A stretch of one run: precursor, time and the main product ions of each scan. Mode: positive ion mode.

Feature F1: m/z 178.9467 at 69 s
{"peak_list": {"52.0040": 6, "97.9955": 6, "98.9574": 6, "100.0732": 14, "101.0027": 100, "106.9984": 7, "107.9971": 7, "116.0030": 10, "117.0044": 10, "125.0084": 6, "134.9593": 6, "137.9955": 6, "140.0130": 6, "146.0064": 12, "147.0021": 11, "147.9996": 10, "162.9753": 14, "176.9776": 9}}

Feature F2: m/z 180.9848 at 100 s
{"peak_list": {"97.9683": 29, "101.0036": 100, "103.0001": 20, "113.9610": 14, "114.9881": 7, "135.0793": 9, "138.9933": 7, "139.0450": 7, "141.9590": 18, "143.9956": 9, "148.9867": 7, "152.9458": 7, "159.0005": 8, "159.9700": 13, "162.9738": 33, "167.9598": 11, "177.9868": 9, "180.9816": 14}}

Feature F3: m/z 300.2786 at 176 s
{"peak_list": {"125.0238": 6, "134.0632": 5, "140.1400": 9, "162.9700": 7, "169.1203": 8, "171.1160": 7, "184.9489": 6, "196.0291": 8, "198.9997": 6, "199.1513": 6, "209.1491": 9, "219.1060": 8, "223.0907": 7, "235.1630": 6, "237.1664": 7, "291.7712": 6, "298.2314": 7, "300.2771": 100}}

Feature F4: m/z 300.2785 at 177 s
{"peak_list": {"101.0010": 4, "125.0327": 4, "140.1425": 11, "151.0488": 4, "164.1535": 4, "169.1215": 11, "171.1237": 5, "172.1119": 4, "182.0347": 4, "184.1390": 9, "219.0705": 4, "225.1451": 4, "256.0565": 6, "257.2437": 6, "271.0930": 4, "285.1588": 4, "298.2400": 15, "300.2768": 100}}

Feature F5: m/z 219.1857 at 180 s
{"peak_list": {"105.0695": 14, "106.0696": 3, "124.0200": 3, "134.9558": 8, "144.0480": 4, "146.0086": 4, "157.0987": 4, "159.1158": 3, "160.9058": 4, "162.9751": 4, "176.9340": 4, "180.9515": 4, "181.1095": 3, "199.7922": 4, "203.2220": 4, "204.1025": 4, "215.9767": 4, "219.1848": 100}}

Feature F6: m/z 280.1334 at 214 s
{"peak_list": {"92.0325": 9, "118.9485": 8, "123.0930": 10, "154.9731": 9, "167.1095": 9, "187.1127": 9, "191.0481": 9, "203.1045": 18, "208.0166": 8, "211.0996": 8, "217.0281": 9, "224.1489": 10, "234.1265": 8, "237.1179": 26, "238.1206": 8, "263.1972": 8, "278.2044": 13, "280.1331": 100}}

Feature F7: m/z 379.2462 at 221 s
{"peak_list": {"51.0354": 6, "171.9660": 5, "172.0679": 6, "184.0195": 7, "229.1198": 7, "236.1288": 6, "237.1146": 7, "245.1374": 6, "271.1624": 6, "288.2254": 6, "331.9267": 10, "333.0953": 5, "335.1617": 6, "352.3527": 7, "365.1695": 6, "377.1824": 8, "377.2324": 9, "379.2466": 100}}

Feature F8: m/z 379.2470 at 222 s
{"peak_list": {"150.1062": 6, "153.1698": 6, "168.0835": 6, "181.1283": 12, "187.0338": 6, "253.9496": 6, "266.0410": 7, "271.0835": 6, "303.8951": 6, "305.2045": 6, "310.1619": 5, "318.2384": 8, "319.2427": 10, "320.9341": 7, "335.2052": 6, "361.2357": 5, "377.1841": 6, "379.2445": 100}}

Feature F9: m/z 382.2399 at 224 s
{"peak_list": {"148.0749": 4, "222.8309": 4, "230.9429": 4, "276.2064": 4, "280.1300": 4, "288.2207": 3, "302.0591": 4, "304.2270": 8, "305.2393": 4, "318.2386": 7, "320.2570": 4, "320.9058": 4, "349.7831": 3, "354.2454": 4, "367.2144": 5, "379.2429": 14, "380.2480": 6, "382.2379": 100}}

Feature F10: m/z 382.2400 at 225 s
{"peak_list": {"115.0520": 4, "134.9496": 4, "139.1153": 5, "156.8868": 4, "209.1319": 4, "228.9840": 5, "231.1394": 5, "258.0798": 4, "260.2027": 5, "297.1567": 6, "318.2401": 17, "319.9150": 6, "356.9023": 4, "378.8691": 4, "379.2428": 8, "379.2720": 5, "380.2453": 6, "382.2391": 100}}

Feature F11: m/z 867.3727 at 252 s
{"peak_list": {"107.9679": 8, "233.0190": 6, "331.0707": 8, "345.1672": 7, "361.3109": 7, "372.8186": 8, "439.2693": 6, "449.1858": 7, "453.1667": 100, "454.1685": 31, "455.1630": 23, "456.4066": 7, "457.7980": 7, "544.1390": 9, "606.7556": 9, "769.3273": 7, "777.0531": 8, "783.6693": 9}}

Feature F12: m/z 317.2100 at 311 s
{"peak_list": {"99.0782": 10, "133.1052": 14, "180.9865": 9, "193.1253": 9, "211.1487": 10, "230.8976": 8, "235.1418": 8, "237.1451": 9, "237.1666": 9, "239.9054": 9, "255.1245": 9, "267.1320": 11, "269.9313": 11, "271.1706": 9, "273.1816": 9, "299.1943": 24, "315.1789": 14, "317.2074": 100}}

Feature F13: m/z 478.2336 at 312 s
{"peak_list": {"101.9274": 7, "168.9906": 7, "184.0707": 8, "204.0635": 8, "211.1459": 6, "272.9416": 7, "297.1158": 8, "314.0721": 6, "347.1787": 6, "369.0781": 6, "417.8549": 7, "459.1840": 8, "476.3369": 6, "478.2318": 100}}

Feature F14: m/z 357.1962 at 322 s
{"peak_list": {"85.0650": 57, "100.0772": 55, "105.0698": 64, "122.0201": 58, "128.0553": 58, "129.0686": 53, "131.0888": 55, "138.0376": 57, "148.1086": 53, "181.0998": 60, "185.0440": 57, "200.1414": 57, "224.2205": 68, "285.1591": 61, "318.1555": 56, "325.1827": 53, "341.1418": 71, "355.1908": 100}}

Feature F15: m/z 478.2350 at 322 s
{"peak_list": {"148.0261": 1, "155.0301": 1, "217.9821": 1, "221.0459": 1, "283.0255": 1, "283.1594": 1, "323.1878": 1, "404.8489": 1, "412.3641": 1, "422.2682": 1, "475.2343": 1, "476.2975": 1, "478.2338": 100}}

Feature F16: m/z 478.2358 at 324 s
{"peak_list": {"476.2259": 1, "476.7215": 1, "478.2351": 100}}

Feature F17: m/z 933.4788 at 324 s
{"peak_list": {"478.2340": 100, "479.2373": 26, "480.2309": 35, "481.2335": 7, "482.2369": 2}}

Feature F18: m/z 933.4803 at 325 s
{"peak_list": {"478.2336": 100, "479.2363": 25, "480.2302": 29, "481.2337": 7}}

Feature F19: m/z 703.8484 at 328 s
{"peak_list": {"388.2500": 7, "424.2233": 17, "425.2187": 10, "426.2219": 6, "434.2035": 7, "438.1718": 12, "443.1910": 5, "456.2488": 17, "458.2355": 6, "475.2237": 100, "475.7259": 61, "476.2247": 56, "476.7208": 26, "477.2294": 17, "477.7263": 6, "480.7335": 6, "494.2013": 13, "703.8453": 7}}

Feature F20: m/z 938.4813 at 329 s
{"peak_list": {"478.2333": 88, "479.2365": 53, "480.2312": 100, "481.2337": 22, "482.2360": 4}}

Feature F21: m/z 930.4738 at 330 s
{"peak_list": {"478.2340": 100, "479.2364": 19, "480.2307": 18, "481.2330": 2}}

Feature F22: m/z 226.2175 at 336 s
{"peak_list": {"95.0061": 8, "110.9875": 8, "113.1027": 7, "124.9927": 7, "127.0370": 8, "128.1057": 12, "136.0617": 7, "142.1220": 13, "156.1403": 7, "161.9730": 7, "162.0668": 9, "163.0717": 7, "182.0751": 13, "184.0887": 8, "186.9848": 8, "202.0407": 7, "211.1486": 7, "226.2172": 100}}

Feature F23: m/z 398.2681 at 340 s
{"peak_list": {"167.0711": 4, "175.1465": 4, "191.9489": 4, "207.1050": 4, "214.9428": 4, "217.1573": 3, "239.1047": 4, "271.1492": 3, "273.1324": 4, "315.1539": 4, "318.8767": 4, "327.9355": 4, "339.1854": 3, "357.1493": 6, "359.0641": 4, "372.8848": 4, "382.4576": 5, "398.2668": 100}}

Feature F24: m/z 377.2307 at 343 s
{"peak_list": {"106.0739": 8, "121.0659": 31, "139.0943": 10, "226.1843": 6, "235.1381": 7, "247.1952": 7, "250.1297": 8, "275.1625": 7, "330.1703": 7, "342.1351": 6, "342.6728": 6, "344.2585": 100, "345.2628": 42, "354.8788": 7, "359.2145": 8, "360.2397": 8, "375.2169": 16, "377.2290": 33}}

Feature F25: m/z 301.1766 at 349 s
{"peak_list": {"141.0679": 6, "143.0867": 5, "161.1001": 5, "161.1304": 6, "169.1066": 6, "208.8985": 6, "211.1396": 6, "225.1747": 6, "229.1132": 6, "237.1630": 5, "255.1685": 6, "256.1741": 6, "257.1977": 6, "258.1977": 6, "258.2719": 6, "261.1870": 6, "269.7869": 7, "301.1743": 100}}

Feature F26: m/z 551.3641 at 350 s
{"peak_list": {"237.1485": 10, "251.1327": 7, "263.1303": 32, "264.1361": 12, "265.1443": 12, "275.2034": 8, "281.1402": 28, "282.1502": 11, "283.1551": 9, "295.1583": 54, "296.1616": 13, "297.1653": 8, "299.1527": 14, "313.1676": 87, "314.1723": 11, "331.1776": 19, "332.1842": 10, "551.3599": 100}}

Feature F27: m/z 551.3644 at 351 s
{"peak_list": {"237.1540": 3, "251.1311": 4, "263.1325": 34, "264.1350": 8, "265.1423": 4, "281.1415": 33, "282.1448": 6, "295.1576": 51, "296.1616": 10, "299.1541": 13, "300.1538": 3, "313.1680": 69, "314.1717": 12, "315.1688": 5, "331.1775": 9, "332.1816": 4, "537.3716": 3, "551.3610": 100}}

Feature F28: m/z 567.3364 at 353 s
{"peak_list": {"179.0679": 12, "192.9953": 11, "213.0194": 13, "233.0977": 13, "277.0876": 16, "279.1035": 68, "279.1909": 36, "297.1133": 47, "298.1169": 27, "309.2004": 12, "311.1299": 20, "329.1436": 27, "330.1465": 21, "331.1430": 12, "535.3077": 49, "536.3127": 25, "565.3350": 18, "567.3340": 100}}

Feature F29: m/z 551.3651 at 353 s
{"peak_list": {"251.1303": 2, "263.1318": 17, "264.1358": 3, "269.1441": 2, "279.1887": 1, "281.1416": 15, "282.1464": 2, "283.1503": 1, "295.1579": 24, "296.1610": 4, "299.1526": 5, "313.1684": 29, "314.1704": 4, "315.1732": 1, "331.1777": 6, "332.1817": 2, "537.3727": 1, "551.3625": 100}}

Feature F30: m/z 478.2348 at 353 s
{"peak_list": {"158.0905": 2, "182.0829": 2, "195.0965": 3, "218.1082": 2, "273.1679": 3, "279.2055": 3, "363.1556": 2, "363.1939": 2, "367.1680": 2, "393.2986": 2, "452.3677": 2, "458.3177": 2, "460.2328": 2, "461.2282": 2, "478.2316": 100}}

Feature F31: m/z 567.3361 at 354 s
{"peak_list": {"165.0362": 10, "178.9782": 9, "179.0625": 15, "197.0473": 10, "211.0638": 9, "233.0977": 10, "279.1008": 53, "279.1944": 25, "280.1087": 14, "297.1138": 46, "311.1260": 21, "313.1286": 18, "329.1393": 22, "331.1414": 14, "342.1516": 17, "535.3073": 28, "536.3127": 14, "567.3319": 100}}

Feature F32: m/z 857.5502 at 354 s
{"peak_list": {"185.0491": 2, "301.1742": 100, "302.1772": 25, "303.1785": 5, "313.1716": 3, "403.1842": 2, "478.2237": 3, "507.3011": 3, "551.3604": 2, "573.3431": 6, "574.3531": 2, "579.3589": 5, "580.3632": 4, "599.3151": 3, "605.3859": 3, "853.5384": 2, "857.5413": 36}}

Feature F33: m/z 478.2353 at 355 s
{"peak_list": {"201.1081": 2, "223.1303": 1, "227.1115": 2, "229.0743": 2, "279.1993": 2, "280.1997": 1, "306.1160": 2, "311.1404": 2, "359.2032": 2, "393.2318": 1, "419.2062": 1, "442.2465": 1, "449.2663": 2, "452.2368": 2, "459.2602": 1, "461.2072": 1, "478.2326": 100}}

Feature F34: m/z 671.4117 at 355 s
{"peak_list": {"201.9274": 4, "247.1636": 4, "261.2934": 5, "279.1916": 4, "301.1751": 100, "301.7856": 4, "302.1760": 20, "303.7180": 4, "315.1625": 4, "355.2497": 4, "393.2226": 5, "413.2959": 4, "415.2036": 10, "416.2030": 7, "417.2281": 6, "560.3075": 4, "669.4194": 6, "671.4091": 7}}

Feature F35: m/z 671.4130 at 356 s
{"peak_list": {"148.0842": 5, "160.9917": 6, "222.0886": 5, "301.1747": 100, "301.2742": 6, "302.1796": 26, "303.1802": 7, "317.1692": 6, "383.2243": 6, "413.3022": 5, "415.2062": 18, "416.2106": 11, "417.2169": 7, "427.1203": 5, "468.2395": 6, "669.4211": 8, "669.4619": 5, "671.4047": 6}}

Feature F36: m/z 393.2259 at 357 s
{"peak_list": {"123.0412": 17, "223.1277": 21, "233.1498": 16, "234.1579": 30, "235.1309": 88, "249.1461": 77, "250.1521": 15, "263.1613": 30, "275.1613": 100, "276.1640": 22, "279.1924": 52, "289.1763": 25, "307.1491": 33, "347.1860": 18, "359.2194": 84, "375.2112": 18, "391.2072": 18, "393.2275": 38}}

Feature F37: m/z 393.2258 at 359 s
{"peak_list": {"110.0314": 19, "137.0584": 12, "223.1311": 19, "234.1609": 39, "235.1315": 42, "249.1457": 34, "250.1541": 17, "263.1609": 15, "274.1595": 12, "275.1607": 100, "276.1622": 16, "289.1747": 22, "307.1511": 18, "308.1530": 15, "359.2229": 42, "360.2224": 12, "375.2084": 17, "393.2231": 29}}

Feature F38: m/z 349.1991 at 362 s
{"peak_list": {"103.0556": 6, "128.9667": 8, "165.1956": 7, "213.0297": 6, "213.0500": 6, "232.9402": 7, "239.2336": 7, "267.0417": 8, "302.0277": 6, "310.1302": 7, "311.1264": 8, "329.1427": 8, "331.2303": 7, "331.2557": 7, "349.1970": 100}}

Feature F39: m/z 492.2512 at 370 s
{"peak_list": {"141.1317": 3, "169.0961": 3, "204.9931": 3, "247.1131": 3, "253.1313": 3, "269.1182": 4, "288.9166": 3, "339.2760": 3, "358.0116": 3, "373.4603": 3, "421.2332": 4, "430.1357": 3, "444.1923": 3, "447.1668": 5, "449.2781": 3, "457.2654": 3, "476.7438": 3, "492.2481": 100}}

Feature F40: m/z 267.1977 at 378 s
{"peak_list": {"111.9773": 6, "119.0483": 5, "124.1242": 6, "133.0672": 5, "136.0885": 7, "137.0585": 7, "140.0912": 8, "157.0389": 6, "175.1120": 15, "179.1432": 100, "180.1485": 16, "183.1024": 6, "195.1134": 6, "218.9410": 7, "223.1714": 6, "229.0743": 7, "229.1978": 7, "231.0849": 6}}

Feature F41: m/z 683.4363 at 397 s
{"peak_list": {"187.9522": 3, "200.1160": 2, "257.1217": 2, "331.1873": 2, "333.2040": 2, "345.1973": 2, "371.1608": 3, "377.2471": 2, "403.1728": 2, "425.1032": 2, "502.4437": 3, "530.7822": 2, "545.1802": 2, "581.2719": 3, "597.3148": 4, "680.3463": 3, "681.3569": 4, "683.4354": 100}}

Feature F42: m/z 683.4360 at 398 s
{"peak_list": {"111.9647": 4, "136.9220": 3, "171.0614": 3, "226.9466": 4, "268.0803": 4, "300.9012": 3, "305.1349": 3, "349.1950": 3, "371.1625": 5, "377.2399": 3, "381.2748": 3, "419.2226": 4, "481.2270": 3, "542.2841": 3, "569.1095": 3, "597.3362": 4, "649.1891": 3, "683.4340": 100}}

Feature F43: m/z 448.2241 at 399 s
{"peak_list": {"95.0798": 8, "149.1275": 8, "175.0383": 9, "231.0880": 8, "235.1325": 11, "263.0821": 7, "288.1648": 7, "289.1725": 7, "295.1291": 7, "337.1903": 8, "337.2326": 13, "338.2444": 10, "349.2396": 7, "365.1461": 8, "371.2183": 7, "398.2682": 7, "429.2536": 8, "448.2207": 100}}

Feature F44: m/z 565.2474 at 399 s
{"peak_list": {"192.1197": 7, "255.1816": 8, "301.1671": 7, "365.0016": 8, "450.2288": 8, "456.4581": 7, "508.2554": 7, "521.2178": 9, "521.4146": 8, "522.2205": 15, "523.2363": 10, "532.2641": 9, "536.2440": 10, "548.2189": 9, "549.2632": 7, "550.2233": 28, "551.2276": 15, "565.2452": 100}}

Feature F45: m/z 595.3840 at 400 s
{"peak_list": {"140.0723": 3, "158.0531": 3, "178.0688": 3, "184.0974": 3, "190.0370": 3, "215.0912": 3, "230.0965": 3, "243.1126": 3, "279.1994": 3, "355.2308": 3, "363.2310": 3, "378.2377": 3, "434.6930": 3, "469.2454": 3, "498.2805": 4, "519.8293": 4, "524.7828": 3, "595.3808": 100}}

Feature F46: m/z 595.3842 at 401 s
{"peak_list": {"127.0370": 2, "243.1344": 2, "249.1515": 2, "280.2632": 2, "338.1522": 3, "354.1965": 2, "375.2077": 2, "393.1136": 3, "398.7649": 2, "436.8288": 2, "467.2280": 3, "468.9461": 2, "503.9302": 3, "512.8064": 3, "541.3020": 3, "589.3370": 2, "591.8522": 2, "595.3804": 100}}

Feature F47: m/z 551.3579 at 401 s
{"peak_list": {"128.9577": 4, "170.0953": 4, "200.1046": 6, "215.0885": 6, "245.1185": 3, "287.1474": 4, "288.1513": 4, "374.1345": 3, "425.2303": 4, "433.8057": 4, "452.2159": 4, "453.2262": 5, "465.2462": 10, "466.2552": 7, "479.2643": 4, "529.7509": 4, "535.1885": 4, "551.3557": 100}}

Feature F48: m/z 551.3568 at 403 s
{"peak_list": {"140.9167": 2, "156.0733": 4, "171.0638": 3, "171.1002": 2, "219.0733": 3, "230.1115": 3, "243.1172": 3, "271.1575": 3, "315.7137": 4, "331.1676": 3, "381.2083": 3, "453.9861": 3, "465.2404": 4, "489.1262": 3, "495.8397": 3, "528.0062": 3, "549.2523": 3, "551.3526": 100}}

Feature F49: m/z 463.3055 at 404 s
{"peak_list": {"127.0346": 6, "156.0713": 7, "164.9346": 6, "203.0431": 9, "216.1110": 7, "291.0875": 6, "307.1438": 6, "330.8896": 6, "383.1643": 8, "385.2369": 7, "386.2298": 7, "387.2161": 6, "408.8387": 7, "418.1836": 7, "419.2058": 7, "457.2275": 6, "461.4220": 6, "463.3022": 100}}

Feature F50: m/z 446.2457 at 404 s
{"peak_list": {"91.0517": 5, "145.1056": 4, "161.0647": 5, "169.9229": 4, "171.1132": 4, "227.0303": 5, "231.0877": 4, "232.9248": 4, "245.1057": 5, "247.1243": 5, "308.9148": 4, "325.1726": 4, "333.1917": 4, "357.1726": 5, "377.2317": 6, "411.2394": 5, "443.2954": 6, "446.2423": 100}}

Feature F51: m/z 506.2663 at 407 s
{"peak_list": {"102.0218": 2, "156.0976": 2, "159.9707": 2, "165.1267": 2, "171.0673": 2, "200.1019": 2, "228.1236": 2, "243.0570": 2, "259.1212": 2, "261.0910": 2, "312.8175": 2, "318.9228": 2, "356.1584": 3, "378.2613": 2, "381.1874": 2, "435.4033": 3, "446.2386": 2, "506.2649": 100}}

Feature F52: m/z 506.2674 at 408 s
{"peak_list": {"108.0507": 1, "109.0648": 1, "111.0378": 1, "137.0618": 1, "145.0770": 1, "184.0948": 1, "199.0979": 1, "272.1068": 1, "279.2578": 1, "291.1388": 1, "381.1790": 1, "401.1809": 1, "442.3285": 1, "443.1283": 1, "461.2629": 1, "503.4432": 1, "504.2432": 1, "506.2645": 100}}

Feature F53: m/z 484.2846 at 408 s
{"peak_list": {"95.0847": 8, "136.0723": 8, "147.0476": 8, "155.0229": 7, "156.0453": 6, "164.0687": 15, "165.0536": 13, "183.0257": 8, "200.0478": 10, "218.0573": 10, "314.1171": 10, "418.8763": 6, "436.2365": 6, "452.2551": 100, "453.2578": 44, "454.2530": 33, "455.2568": 12, "484.2790": 20}}

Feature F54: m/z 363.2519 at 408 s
{"peak_list": {"117.0696": 7, "142.0746": 7, "149.1299": 7, "158.9652": 7, "159.1133": 10, "193.0933": 8, "211.0618": 7, "227.2165": 7, "244.7913": 9, "287.3173": 7, "288.9119": 7, "300.9046": 9, "304.9158": 8, "310.1442": 8, "321.2037": 13, "360.2187": 7, "361.2328": 14, "363.2518": 100}}

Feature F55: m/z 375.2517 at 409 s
{"peak_list": {"90.9816": 6, "97.9757": 8, "105.0370": 7, "210.0020": 6, "279.1606": 13, "289.1688": 6, "307.1616": 6, "327.1607": 7, "331.1971": 7, "334.3383": 9, "337.1683": 6, "340.6638": 7, "351.0160": 6, "356.6729": 8, "361.2318": 6, "373.1649": 6, "373.2687": 7, "375.2498": 100}}

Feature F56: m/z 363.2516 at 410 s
{"peak_list": {"81.0546": 9, "117.0975": 14, "158.9656": 9, "163.1097": 8, "174.0180": 11, "207.0359": 9, "211.1484": 11, "227.9610": 9, "229.0832": 11, "240.1857": 10, "245.9197": 9, "284.3057": 9, "286.3127": 9, "302.6781": 11, "315.2012": 10, "361.1370": 10, "361.2298": 14, "363.2491": 100}}

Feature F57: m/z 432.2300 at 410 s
{"peak_list": {"47.9731": 7, "140.1335": 7, "162.0793": 6, "187.0771": 5, "226.9552": 10, "229.0579": 6, "274.1558": 5, "293.2036": 6, "303.1180": 5, "335.2011": 5, "339.2104": 7, "363.2505": 11, "407.1785": 5, "412.8569": 5, "429.3056": 5, "429.7771": 7, "430.3385": 7, "432.2262": 100}}

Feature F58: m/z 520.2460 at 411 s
{"peak_list": {"104.1088": 3, "184.0865": 3, "198.0628": 2, "224.9747": 2, "263.1302": 2, "337.0656": 2, "359.1576": 2, "388.8431": 2, "428.1981": 3, "432.2231": 2, "462.2275": 2, "462.3230": 2, "498.9335": 2, "515.4095": 2, "517.3296": 3, "518.3721": 2, "518.5456": 2, "520.2441": 100}}

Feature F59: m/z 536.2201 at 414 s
{"peak_list": {"182.0777": 7, "403.2765": 8, "421.8919": 7, "422.8588": 7, "457.7815": 9, "473.3309": 7, "483.2812": 7, "500.3310": 7, "534.3508": 8, "536.2181": 100}}

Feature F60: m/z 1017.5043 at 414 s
{"peak_list": {"520.2441": 100, "521.2465": 30, "522.2416": 28, "523.2435": 7}}

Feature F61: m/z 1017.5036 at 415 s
{"peak_list": {"520.2439": 100, "521.2474": 27, "522.2415": 34, "523.2441": 7}}

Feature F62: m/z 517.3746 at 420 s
{"peak_list": {"177.0955": 15, "183.0808": 13, "189.1738": 12, "200.8936": 12, "243.0878": 13, "284.0173": 12, "301.1394": 11, "344.6870": 15, "358.2118": 12, "377.2127": 11, "389.8606": 11, "391.1624": 12, "419.2143": 12, "460.2290": 12, "473.3177": 13, "503.1038": 13, "514.2495": 11, "517.3712": 100}}

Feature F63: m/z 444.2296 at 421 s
{"peak_list": {"134.0656": 8, "137.0246": 9, "166.1359": 10, "205.0906": 8, "223.2233": 10, "236.1042": 10, "243.9476": 8, "247.1294": 8, "329.8593": 8, "344.2366": 9, "357.1620": 10, "359.1659": 8, "408.0631": 8, "410.2320": 8, "413.1609": 9, "439.2413": 8, "442.2775": 11, "444.2300": 100}}

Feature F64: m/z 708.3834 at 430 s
{"peak_list": {"123.9422": 7, "184.0702": 6, "350.1844": 5, "382.2067": 6, "382.2711": 100, "383.2736": 29, "384.2754": 14, "467.8168": 7, "469.2816": 5, "482.2163": 13, "496.1809": 6, "496.2326": 5, "523.8754": 6, "525.3979": 7, "552.2470": 6, "609.3130": 10, "654.8597": 5, "708.3801": 31}}

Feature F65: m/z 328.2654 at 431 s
{"peak_list": {"91.0574": 8, "105.0691": 11, "120.0798": 10, "148.0685": 7, "163.1450": 6, "169.1015": 7, "181.2004": 6, "185.0925": 8, "189.1623": 10, "190.1721": 6, "209.1547": 6, "250.1859": 6, "286.3129": 12, "294.2795": 12, "295.2805": 8, "310.3192": 7, "326.3839": 15, "328.2632": 100}}

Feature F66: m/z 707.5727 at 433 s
{"peak_list": {"348.2864": 31, "349.2912": 8, "382.2713": 100, "383.2740": 24, "384.2797": 3}}

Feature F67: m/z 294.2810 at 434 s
{"peak_list": {"49.0153": 8, "91.0555": 6, "94.0713": 6, "111.0503": 8, "113.0941": 7, "121.1026": 7, "133.1042": 7, "137.0966": 7, "149.1322": 7, "161.1026": 8, "171.1393": 8, "177.1642": 6, "182.1554": 7, "196.1627": 6, "198.1866": 8, "249.1846": 9, "292.2227": 7, "294.2795": 100}}

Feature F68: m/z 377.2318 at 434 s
{"peak_list": {"188.9875": 3, "196.1376": 3, "259.9726": 4, "261.1484": 4, "268.0995": 4, "271.1552": 5, "278.1941": 4, "327.1639": 3, "358.3509": 3, "375.2302": 4, "375.3747": 3, "377.2281": 100}}

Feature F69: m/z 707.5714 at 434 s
{"peak_list": {"348.2878": 31, "349.2888": 6, "382.2719": 100, "383.2744": 24, "384.2763": 3}}

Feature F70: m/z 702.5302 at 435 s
{"peak_list": {"203.1196": 4, "289.1686": 4, "347.8567": 4, "348.2881": 100, "349.2427": 4, "349.2892": 20, "349.4250": 4, "350.2179": 4, "350.2898": 5, "377.2285": 50, "378.2305": 7, "382.2710": 50, "383.1029": 4, "383.2763": 4, "387.1493": 5, "441.1983": 4, "481.1650": 4, "691.7977": 4}}

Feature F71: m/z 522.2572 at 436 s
{"peak_list": {"183.0188": 4, "207.9877": 6, "241.1150": 5, "261.1260": 6, "281.1665": 4, "321.8864": 4, "349.1723": 5, "364.1956": 5, "373.2877": 5, "402.1698": 5, "433.2417": 4, "446.7342": 6, "449.9117": 5, "460.2201": 4, "468.2176": 5, "471.7773": 5, "520.2443": 56, "522.2538": 100}}

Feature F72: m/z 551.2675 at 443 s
{"peak_list": {"199.0979": 9, "233.0192": 9, "246.9478": 10, "248.0907": 9, "257.2204": 9, "346.2369": 9, "352.7856": 9, "399.2298": 9, "449.2452": 8, "461.2115": 9, "486.0898": 9, "490.2591": 10, "491.2506": 9, "503.2109": 9, "523.2635": 16, "533.2616": 22, "534.2606": 9, "551.2666": 100}}

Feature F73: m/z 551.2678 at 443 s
{"peak_list": {"171.0247": 8, "183.2180": 7, "221.1373": 7, "311.2876": 7, "317.3106": 7, "321.2332": 7, "334.0906": 7, "345.2375": 9, "410.2203": 8, "418.8881": 7, "436.2544": 7, "506.2622": 8, "507.1906": 7, "523.2663": 20, "533.2552": 9, "534.2642": 8, "535.2773": 7, "551.2674": 100}}

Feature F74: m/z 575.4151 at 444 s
{"peak_list": {"159.1132": 6, "173.9681": 8, "252.1351": 8, "263.1303": 8, "275.0924": 6, "306.8684": 8, "338.8951": 7, "341.1302": 7, "364.8302": 6, "370.8805": 7, "482.7908": 6, "507.2951": 6, "512.9590": 6, "514.1543": 8, "555.2451": 4, "573.3724": 5, "573.5712": 5, "575.4094": 100}}

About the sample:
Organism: Cyanobacteria
MS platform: maXis
Preparation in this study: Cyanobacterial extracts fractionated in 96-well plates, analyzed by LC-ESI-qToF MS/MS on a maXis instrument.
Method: LC-ESI-qToF MS/MS, maXis
Data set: Cyanobacteria
